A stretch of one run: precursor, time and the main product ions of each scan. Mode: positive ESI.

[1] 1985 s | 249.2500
118.0808; 277 / 132.1347; 999 / 189.1631; 23 / 231.1602; 120

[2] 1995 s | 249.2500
118.1126; 277 / 132.1134; 999 / 189.0956; 21 / 231.1266; 105

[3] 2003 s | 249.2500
118.1393; 288 / 132.1124; 999 / 189.0622; 30 / 207.0805; 20 / 231.1514; 121

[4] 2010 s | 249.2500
118.1038; 299 / 132.1037; 999 / 189.1911; 24 / 203.1647; 25 / 231.1415; 122

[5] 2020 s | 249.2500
118.1281; 262 / 132.1129; 999 / 189.2114; 22 / 221.2181; 21 / 231.1395; 118

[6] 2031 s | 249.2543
118.1409; 284 / 132.1496; 999 / 207.1608; 23 / 231.1616; 136

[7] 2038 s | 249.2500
118.1228; 278 / 132.1348; 999 / 189.1685; 24 / 203.1521; 24 / 231.1379; 107

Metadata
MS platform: LTQ Velos ETD
Method: LC-MS/MS lipidomics positive mode
Run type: pooled QC
Project: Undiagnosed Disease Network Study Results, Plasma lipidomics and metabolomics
